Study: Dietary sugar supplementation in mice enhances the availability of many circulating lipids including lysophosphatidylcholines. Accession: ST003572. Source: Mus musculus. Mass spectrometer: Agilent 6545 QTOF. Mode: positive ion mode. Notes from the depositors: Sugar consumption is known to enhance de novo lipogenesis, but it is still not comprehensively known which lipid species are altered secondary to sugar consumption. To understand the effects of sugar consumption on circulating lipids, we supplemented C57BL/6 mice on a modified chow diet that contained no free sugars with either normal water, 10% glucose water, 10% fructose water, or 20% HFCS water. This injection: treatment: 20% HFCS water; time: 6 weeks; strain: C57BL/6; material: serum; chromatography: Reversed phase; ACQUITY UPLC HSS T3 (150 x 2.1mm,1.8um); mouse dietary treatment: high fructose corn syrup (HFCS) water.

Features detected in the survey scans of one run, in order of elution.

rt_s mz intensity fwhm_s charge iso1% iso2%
84 222.2 6.2e2 5 - - -
84 406.2 5.6e2 4 - - -
84 384.2 5.5e2 7 - - -
84 198.2 5.3e2 7 - - -
84 429.2 5.0e2 2 - - -
84 380.2 4.6e2 4 - - -
84 379.2 3.9e2 5 - - -
84 450.2 3.7e2 4 - - -
84 256.2 3.6e2 14 - - -
85 459.3 1.9e3 7 1 36 -
85 423.2 1.6e3 4 1 22 26
85 555.3 7.0e2 6 - - -
85 547.3 6.7e2 5 - - -
85 181.2 5.6e2 3 - - -
85 209.2 5.6e2 5 - - -
85 301.2 5.0e2 3 - - -
85 253.1 4.5e2 6 - - -
85 373.2 3.6e2 6 - - -
85 227.0 2.0e3 4 - - -
85 335.2 1.9e3 5 1 19 -
85 188.1 1.3e3 7 - - -
85 467.2 1.3e3 5 1 33 -
85 183.1 1.1e3 4 - - -
85 430.9 5.4e2 2 - - -
85 249.1 4.9e2 8 - - -
85 212.2 4.2e2 6 - - -
85 498.9 3.9e2 3 - - -
85 412.2 3.7e2 5 - - -
86 274.1 2.5e3 6 - - -
86 379.2 1.7e3 5 - - -
86 230.1 1.5e3 5 - - -
86 462.3 1.3e3 7 1 27 -
86 418.3 1.1e3 8 1 32 -
86 319.2 1.1e3 5 - - -
86 211.1 6.3e2 5 - - -
86 507.3 5.2e2 6 - - -
86 206.2 4.6e2 5 - - -
86 220.1 4.5e2 10 - - -
86 176.1 4.1e2 3 - - -
86 296.2 4.0e2 7 - - -
86 260.2 3.8e2 4 - - -
86 384.8 1.6e3 3 - - -
86 374.2 9.2e2 8 - - -
86 385.3 9.2e2 3 - - -
86 221.1 9.0e2 8 - - -
86 151.1 8.4e2 2 - - -
86 163.1 5.7e2 18 - - -
86 768.5 5.7e2 2 - - -
86 164.1 5.6e2 5 - - -
86 271.0 5.1e2 7 - - -
86 629.3 4.8e2 4 - - -
86 622.4 3.9e2 8 - - -
87 453.2 2.7e3 4 1 23 13
87 291.1 1.6e3 5 - - -
87 497.2 1.5e3 4 1 32 -
87 170.1 1.1e3 3 - - -
87 172.1 9.3e2 3 - - -
87 247.1 7.7e2 5 - - -
87 585.3 6.7e2 3 - - -
87 176.1 5.5e2 5 - - -
87 173.1 2.7e3 8 - - -
87 177.1 2.5e3 4 1 18 -
87 155.1 2.1e3 3 - - -
87 216.1 1.7e3 3 - - -
87 156.1 9.5e2 3 - - -
87 541.3 9.5e2 4 - - -
87 320.2 8.3e2 4 - - -
87 534.3 7.6e2 6 - - -
87 363.2 6.7e2 3 - - -
87 186.1 6.4e2 9 - - -
87 155.1 5.9e2 4 - - -
87 246.2 5.9e2 2 - - -
87 175.1 5.7e2 11 - - -
87 240.1 5.5e2 10 - - -
87 407.2 4.0e2 4 - - -
87 225.2 3.5e2 9 - - -
88 191.1 2.4e3 9 - - -
88 190.1 2.0e3 3 - - -
88 245.1 1.7e3 4 - - -
88 372.2 1.6e3 8 - - -
88 156.0 9.4e2 5 - - -
88 297.2 7.7e2 5 - - -
88 181.0 7.0e2 5 - - -
88 377.2 5.1e2 4 - - -
88 518.3 4.9e2 10 - - -
88 189.1 4.1e2 15 - - -
88 347.2 3.5e2 8 - - -
88 402.3 1.8e3 7 - - -
88 446.3 1.4e3 4 1 24 -
88 289.1 1.3e3 3 - - -
88 490.3 1.1e3 4 - - -
88 333.2 8.3e2 3 - - -
88 233.1 7.3e2 6 - - -
88 474.3 6.4e2 9 - - -
88 578.4 5.1e2 9 - - -
89 358.2 1.7e3 7 - - -
89 236.2 1.3e3 4 - - -
89 207.1 1.0e3 7 - - -
89 275.1 9.8e2 4 - - -
89 220.1 8.3e2 4 - - -
